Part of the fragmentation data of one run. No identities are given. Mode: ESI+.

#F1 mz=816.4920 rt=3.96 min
strong (>30%): 136.0383 338.1935 473.2702 501.2666 572.3065
medium (5-30%): 86.0486 137.0418 157.1000 185.0987 235.0849 245.1637 310.1952 339.1968 348.1785 474.2740 479.2823 502.2694 573.3098 574.3123 685.3932 686.3987
weak (<5%): 249.1376 277.1361 316.2081 503.2720

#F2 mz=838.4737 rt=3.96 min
strong (>30%): 838.4753
medium (5-30%): 725.3882
weak (<5%): 86.0488 136.0379 229.1299 338.1944 338.2272 421.2757 473.2685 501.2637 502.2652 520.3442 572.3093 573.3134 612.2999 679.3808 707.3687 726.3887 727.3890 835.4249 835.4948 835.5647 836.4233 836.4748 836.5803

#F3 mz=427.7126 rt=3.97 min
strong (>30%): 86.0484 348.1633 371.1686 426.1488 426.1840 427.7132
medium (5-30%): 80.9839 95.9991 120.0417 195.0609 200.0792 270.0946 289.1357 302.1525 305.1143 316.1031 348.6600 370.6718 371.6687 372.1750 380.1743 380.6734 383.1865 404.7060 408.1466 408.1678 411.1757 425.1883

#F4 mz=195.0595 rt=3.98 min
strong (>30%): 138.0294
medium (5-30%): 83.0119 110.0289 123.0032 139.0320 195.0596

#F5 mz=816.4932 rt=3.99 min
strong (>30%): 136.0385 338.1935 473.2706 501.2666 572.3069
medium (5-30%): 86.0487 137.0420 157.0995 185.0993 235.0849 245.1643 310.1967 339.1969 348.1793 474.2730 502.2700 573.3102 685.3954
weak (<5%): 249.1369 277.1362 316.2093 479.2825 574.3134 686.3959

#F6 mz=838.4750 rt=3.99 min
strong (>30%): 838.4764
medium (5-30%): 725.3892
weak (<5%): 86.0478 98.0516 120.0390 136.0389 183.1221 211.1196 239.1530 245.1002 338.1920 338.2259 421.2772 440.2677 485.2905 501.2624 520.3456 612.3063 679.3795 707.3859 726.3956 727.4000 834.5192 835.3315 835.4173 835.5276 836.4256 836.5235

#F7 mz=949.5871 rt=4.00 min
strong (>30%): 949.5852
medium (5-30%): 263.1556 630.4256 947.5662
weak (<5%): 114.0850 120.0406 136.0386 183.1208 211.1176 291.1544 309.2003 310.2011 320.1434 338.1922 347.1489 422.2950 451.3187 520.3094 534.3588 538.3151 602.4259 609.3584 628.4138 631.4254 633.4337 677.3652 946.4145 946.4955

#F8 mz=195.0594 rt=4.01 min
strong (>30%): 138.0294 195.0596
medium (5-30%): 110.0290 123.0030 139.0322
weak (<5%): 83.0121

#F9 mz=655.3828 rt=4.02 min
strong (>30%): 183.1196 211.1187 228.1470 281.1313 428.2112
medium (5-30%): 70.0133 184.1237 229.1493 282.1355 429.2132 525.2667 652.3735
weak (<5%): 212.1214 217.1090 253.1330 400.2122 653.3674

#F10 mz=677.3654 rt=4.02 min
strong (>30%): 677.3654
medium (5-30%): 494.2685
weak (<5%): 86.0488 120.0403 183.1186 195.0591 207.0874 211.1203 228.1472 229.1284 245.1105 250.1312 273.1045 321.1341 336.2383 346.1852 363.1801 365.1368 422.2014 423.1995 450.1897 495.2712 632.3475 674.2635 674.3035 674.3733 675.2825 675.3586

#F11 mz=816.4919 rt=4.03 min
strong (>30%): 136.0385 338.1928 501.2670 572.3069
medium (5-30%): 86.0486 137.0415 157.0997 185.0989 235.0857 245.1650 249.1383 310.1967 339.1963 348.1790 473.2703 474.2749 502.2703 521.2922 573.3103 574.3136 685.3948
weak (<5%): 207.0868 277.1343 316.2093 479.2820 503.2753 686.4028

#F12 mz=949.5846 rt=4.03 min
strong (>30%): 949.5854
medium (5-30%): 521.2917 630.4261
weak (<5%): 86.0497 114.0852 229.1319 263.1551 264.1576 291.1535 309.2003 320.1439 338.1881 404.2448 421.2349 422.2914 517.3392 520.3052 522.2921 538.3220 602.4256 609.3655 631.4273 802.5144 803.5120 946.4935 946.5573 947.4871 947.5620

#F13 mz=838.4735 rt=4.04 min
strong (>30%): 838.4765
medium (5-30%): 86.0480 521.2914 522.2949 725.3918 835.4175 836.4209
weak (<5%): 136.0375 154.1273 226.0941 227.0832 228.1460 229.1321 245.1646 339.1863 365.1730 368.2052 391.1678 520.2673 520.3457 523.2888 726.3902 834.5076 835.3071 835.5123 836.3000 836.3521 836.5211

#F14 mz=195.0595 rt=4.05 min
strong (>30%): 138.0294
medium (5-30%): 83.0117 110.0289 123.0031 139.0326 195.0600

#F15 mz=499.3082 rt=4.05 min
strong (>30%): 86.0484
medium (5-30%): 120.0407 132.0627 140.1065 142.1235 152.0721 154.0893 156.0679 157.0703 157.0995 180.0720 195.0599 227.1140 245.1638 255.1138 256.1148 496.2143 497.2380
weak (<5%): 87.0527 137.0228 170.0854 184.0660 209.1031 226.1208 234.0923 499.3011

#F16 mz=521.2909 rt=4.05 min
strong (>30%): 295.1094 408.2011 521.2906
medium (5-30%): 86.0488 95.9987 179.0877 195.0600 207.0880 296.1139 362.1920 409.2064
weak (<5%): 208.0693 407.2175 410.2096 519.2142 519.2629

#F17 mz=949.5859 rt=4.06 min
strong (>30%): 949.5854
medium (5-30%): 263.1560 521.2911 630.4244
weak (<5%): 86.0494 136.0379 211.1173 225.0988 291.1533 309.2018 310.2003 320.1450 338.1928 437.2682 520.3060 522.3002 538.3239 602.4326 619.3796 629.4374 631.4282 636.3604 637.3779 708.4343 802.5133 946.4612 946.5341 947.5499

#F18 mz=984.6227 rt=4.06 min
strong (>30%): 984.6228
medium (5-30%): 570.3262 572.3428
weak (<5%): 86.0480 180.0738 211.1202 228.1440 229.1314 310.1965 390.2292 393.2391 459.2966 475.2895 487.2866 489.3014 521.2973 571.3270 573.3438 636.3588 669.3939 671.4132 742.4499 743.4539 853.5231 981.5213 982.5042 982.5351 982.6274

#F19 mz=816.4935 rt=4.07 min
strong (>30%): 86.0487 136.0388 338.1940 473.2689 501.2668 572.3063
medium (5-30%): 120.0401 137.0413 157.0993 185.1026 235.0845 245.1645 310.1972 315.1575 339.1960 348.1786 450.2511 502.2701 521.2913 573.3072 685.3919 686.4052 813.3296 813.3960 813.4420 814.3209 814.4017 814.4857

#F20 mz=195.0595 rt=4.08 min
strong (>30%): 138.0293 195.0597
medium (5-30%): 83.0117 110.0288 123.0031 139.0320

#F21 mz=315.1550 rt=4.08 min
strong (>30%): 167.0862
medium (5-30%): 105.0267 137.0344 138.0418 151.0511 168.0884 271.1617 315.1557
weak (<5%): 103.0104 152.0593

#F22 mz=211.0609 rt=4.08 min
strong (>30%): 139.0497 169.0441 193.0477 211.0606
medium (5-30%): 94.0207 115.0124 123.0161 124.0227 138.0882 140.0126 140.0526 142.0301 153.0669 166.0342 167.0292 168.0380 170.0473 183.0267 185.0417 192.0418 192.0718 194.0495 209.1385
weak (<5%): 95.0139 98.0173 111.0096 151.0557 170.0258

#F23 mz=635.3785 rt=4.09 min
strong (>30%): 86.0486 282.1643 399.2142 512.3056 632.2974 632.3488 633.2783 633.3547
medium (5-30%): 120.0419 128.1047 136.0374 169.0647 195.0616 199.1532 211.1193 229.1307 283.1696 286.1225 293.1678 335.1818 352.2283 353.2078 379.7142 381.2023 400.2170 523.2692 588.3322 632.4446

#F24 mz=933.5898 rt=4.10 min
strong (>30%): 933.5908
medium (5-30%): 247.1578 930.5695
weak (<5%): 80.9840 86.0480 115.0469 120.0393 136.0385 140.1069 163.0074 173.0623 184.0776 195.0599 211.1194 228.1492 229.1312 248.1617 275.1557 309.1997 320.1487 338.1610 433.2335 462.1947 521.2971 620.4781 786.5099 931.4885 931.5786

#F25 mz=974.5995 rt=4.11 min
strong (>30%): 974.5982
weak (<5%): 86.0491 211.1185 310.1961 338.1938 339.1973 437.2719 438.2712 520.3097 521.3099 522.3121 538.3241 539.3225 606.3303 619.3887 620.3837 621.3911 638.3923 708.4337 709.4332 710.4354 822.5255 861.5122 862.5114 971.4369 971.5401 972.5558

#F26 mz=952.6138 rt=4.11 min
strong (>30%): 949.5861 950.5885
medium (5-30%): 225.0992 263.1547 338.1937 406.2611 437.2693 519.3513 520.3093 538.3209 619.3824 620.3848 630.4258 632.4380 637.3934 708.4328 709.4371
weak (<5%): 320.1451 521.3112 631.4258

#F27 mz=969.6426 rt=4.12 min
strong (>30%): 338.1948 437.2686 520.3117 538.3217 619.3818 637.3928 708.4352 709.4358 969.6318
medium (5-30%): 163.0059 211.1185 225.0999 310.1992 311.2026 339.1969 393.2379 438.2670 516.3334 521.3115 539.3225 620.3890 621.3875 821.5223 822.5208 861.5103 966.4760 966.5973 967.4911

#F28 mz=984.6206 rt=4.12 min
strong (>30%): 984.6235
medium (5-30%): 229.1303 570.3277 572.3414 671.4189 981.5143 981.5847 982.5104
weak (<5%): 70.0139 86.0488 180.0715 245.0914 267.1847 293.1642 320.1450 342.2231 344.1494 377.1758 390.2275 393.2395 442.2509 489.3051 555.3350 571.3251 573.3511 619.3932 672.4263 742.4505

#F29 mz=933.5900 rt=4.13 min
strong (>30%): 933.5896
medium (5-30%): 86.0493 120.0403 136.0382 211.1198 229.1316 247.1571 930.4977 930.5726 931.4139 931.4990 931.5691
weak (<5%): 183.1177 228.1485 245.0958 299.1569 310.1956 311.1991 320.1477 342.2250 369.2218 424.2331 470.2256 473.2753 483.2730 511.2958 606.3224 931.3409

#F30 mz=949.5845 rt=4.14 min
strong (>30%): 949.5851
medium (5-30%): 338.1940 519.3500 520.3085 619.3799 630.4251
weak (<5%): 86.0493 225.0987 263.1540 291.1518 293.1704 309.1992 310.1973 320.1447 406.2609 437.2676 517.3387 538.3219 602.4282 603.4320 620.3846 631.4256 632.4373 637.3943 708.4343 802.5129 947.5366 947.6041

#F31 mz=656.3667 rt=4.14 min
strong (>30%): 229.1311 281.1313
medium (5-30%): 70.0132 230.1343 282.1353 428.2110
weak (<5%): 183.1195

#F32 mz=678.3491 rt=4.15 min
strong (>30%): 565.2618 678.3512
medium (5-30%): 495.2556 566.2656
weak (<5%): 86.0484 120.0408 191.0418 195.0591 207.0864 228.1475 229.1304 382.1658 422.1971 450.1917 468.2044 496.2545 564.2751 567.2733 675.3575 676.2867

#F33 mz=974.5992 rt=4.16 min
strong (>30%): 974.5994
weak (<5%): 86.0498 183.1200 229.1344 251.1165 320.1495 338.1967 438.2684 463.2838 467.3196 520.3104 527.2790 528.2870 547.3094 564.3375 620.3895 645.4036 678.3481 708.4392 734.4532 861.5157 862.5143 971.4589 971.5158 971.6418 972.3767 972.4880 972.5464

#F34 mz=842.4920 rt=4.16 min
strong (>30%): 412.2346 483.2767
medium (5-30%): 72.0295 86.0477 185.1007 229.1304 247.1054 297.1665 299.1781 313.1600 320.1458 384.2402 394.2214 395.2247 413.2406 484.2801 485.2811 527.2783 596.3642 597.3693 839.4709 840.3840 840.4257 842.4989
weak (<5%): 227.1523 298.1976 528.2773 709.4503

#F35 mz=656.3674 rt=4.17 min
strong (>30%): 229.1312 281.1309
medium (5-30%): 70.0128 183.1188 184.0780 230.1329 282.1341 428.2131
weak (<5%): 156.0688

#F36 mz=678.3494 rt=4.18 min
strong (>30%): 678.3503
medium (5-30%): 120.0408 195.0582 207.0872 228.1483 229.1312 495.2504 565.2609 566.2662 675.3676 676.3363 676.3859
weak (<5%): 70.0128 86.0491 179.0879 183.1200 210.0875 217.1080 245.1007 282.1588 307.1486 320.1425 338.1282 378.2241 473.2666 496.2586 675.2996 676.2843

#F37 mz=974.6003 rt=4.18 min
strong (>30%): 974.5992
medium (5-30%): 251.1191 734.4503
weak (<5%): 86.0484 116.0296 136.0416 183.1195 195.0592 211.1189 229.1315 245.1049 320.1476 354.2237 377.1717 451.2899 463.2940 467.3190 527.2813 546.3216 547.3473 564.3423 596.3674 645.3972 861.5123 971.5068 971.5813 972.4773 972.5425

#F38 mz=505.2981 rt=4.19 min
strong (>30%): 150.0562 178.0551 195.0597 236.1163 349.2108
medium (5-30%): 86.0488 95.9977 120.0408 132.0436 151.0605 179.0573 180.1192 208.1184 216.0950 219.1243 233.1047 237.1202 247.1249 263.1529 264.1155 275.1217 291.1513 321.2121 331.1689 350.2137 395.2183 503.2928 505.3035

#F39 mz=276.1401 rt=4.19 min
strong (>30%): 166.0905
medium (5-30%): 79.0045 80.9830 91.0071 95.0023 95.9986 98.9308 110.0180 131.0281 137.0202 144.0487 145.0676 160.0436 167.0945 174.0630 175.0433 192.0744 196.0445 204.0559 219.0407 219.0887 232.0839 234.0649 256.1101 259.0450 274.0901 274.1218 276.1402

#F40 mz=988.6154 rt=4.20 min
strong (>30%): 988.6151
medium (5-30%): 984.6188 985.6266
weak (<5%): 86.0504 211.1195 228.1484 229.1322 310.1969 320.1461 368.2406 381.2006 393.2392 394.2336 475.2946 489.2993 535.3298 570.3177 572.3403 634.4005 635.3911 678.3502 679.3569 723.4537 875.5303 876.5345 985.4920 986.4275 986.6210

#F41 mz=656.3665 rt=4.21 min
strong (>30%): 229.1315 281.1314
medium (5-30%): 70.0130 183.1195 230.1334 282.1340 428.2112
weak (<5%): 86.0486 163.0057 217.1068 249.1751 653.3032

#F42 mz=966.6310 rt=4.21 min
strong (>30%): 239.1163 310.1974 352.2101 393.2406 411.2494 451.2851 481.3315 534.3257 552.3325 581.3643 633.3984 634.3974 651.4096 722.4484 723.4538 963.6042 964.5916
medium (5-30%): 183.1192 211.1185 229.1310 245.1634 368.2436 377.1725 437.2600 535.3253 582.3709 825.5507 963.5162

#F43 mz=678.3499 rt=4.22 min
strong (>30%): 229.1321 678.3499
medium (5-30%): 182.0876 195.0603 210.0858 307.1457 495.2508 565.2614 566.2620
weak (<5%): 86.0483 120.0401 183.1202 207.0881 211.1209 219.1212 230.1363 245.1039 279.1521 334.2191 382.1652 422.1983 468.2105 473.2751 675.2916 675.3398 676.2905 676.3943 676.4846

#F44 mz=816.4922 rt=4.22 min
strong (>30%): 86.0485 136.0382 338.1938 501.2667 502.2535 572.3101 573.2938
medium (5-30%): 182.0875 185.0961 195.0603 211.1183 229.1314 245.1657 295.1832 339.1776 382.2594 394.2614 473.2707 477.3013 503.2648 574.3063 576.3723 705.4188 813.4210 813.4714 814.4216 814.4949 816.4830

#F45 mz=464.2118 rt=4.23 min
strong (>30%): 187.0571 464.2113
medium (5-30%): 136.0388 165.0218 182.0519 188.0609 193.1055 195.0598 221.1022 246.1271 255.1285 351.2139 439.2130 462.2841
weak (<5%): 118.0237 349.1968

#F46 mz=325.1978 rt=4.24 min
strong (>30%): 138.0907 297.2010
medium (5-30%): 80.9844 82.0159 96.0366 139.0939 213.0706 243.0747 251.1904 295.1876 298.2039 323.1143 323.1497 325.2000
weak (<5%): 121.0604 147.0456 188.0420 200.0782 242.0935 252.0756 255.0451 266.0938 308.1198

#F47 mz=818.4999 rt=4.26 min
strong (>30%): 818.5054
medium (5-30%): 86.0487 136.0384 229.1321 339.1829 473.2674 501.2635 502.2540 572.3038 573.2980 705.4199 815.4395 816.4433
weak (<5%): 120.0406 185.1005 195.0620 196.1067 207.0884 211.1202 245.1649 338.1982 392.1505 474.2607 476.2718 503.2739 706.4270 815.3011 816.3748

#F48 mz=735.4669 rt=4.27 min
strong (>30%): 733.4518 735.4673
medium (5-30%): 229.1306 620.3641 622.3784 623.3804 733.3530
weak (<5%): 86.0494 183.1183 324.1798 621.3653 732.4020 733.2997

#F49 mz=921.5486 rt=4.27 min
strong (>30%): 921.5527
medium (5-30%): 607.3057 774.4765 918.4988 919.5049
weak (<5%): 86.0492 183.1201 211.1178 226.0932 229.1334 267.1867 309.1697 310.2022 341.2254 354.2234 355.2321 408.2392 468.3244 475.2538 476.2656 491.2807 509.2922 520.2698 521.2764 590.3617 591.3518 592.3582 679.4076

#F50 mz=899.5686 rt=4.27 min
strong (>30%): 320.1458 354.2264 467.3168
medium (5-30%): 86.0483 155.0462 211.1194 216.0758 227.1507 241.1306 321.1491 326.2299 355.2294 397.1801 433.2359 468.2218 468.3174 469.2228 580.4086 581.2991 581.4082 650.3251 896.4887 897.4802
weak (<5%): 229.1276 438.2820 469.3219 582.2993 653.3394

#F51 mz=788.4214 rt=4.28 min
strong (>30%): 788.4218
medium (5-30%): 86.0490 476.2677 477.2768 717.3795 785.3920 786.4111
weak (<5%): 120.0395 132.0644 136.0389 173.0596 195.0575 207.0790 228.1473 279.1556 281.1305 334.2217 335.2140 354.2274 363.1775 392.2380 394.2255 704.4274 718.3729 718.4059 785.3391 785.4392 786.3397

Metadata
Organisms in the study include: Paenibacillus peoriae KCTC 3763, Pseudomonas fluorescens
MS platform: impact HD
Preparation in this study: Extraction with 50% methanol-water; UPLC with Kinetex 1.7 um C18 column (50x2.1 mm); Bruker Maxis Impact Q-TOF, ESI positive mode, MS/MS.
Time: day 4
Extract: 50% methanol in water
Material: ground coffee culture extract
Study: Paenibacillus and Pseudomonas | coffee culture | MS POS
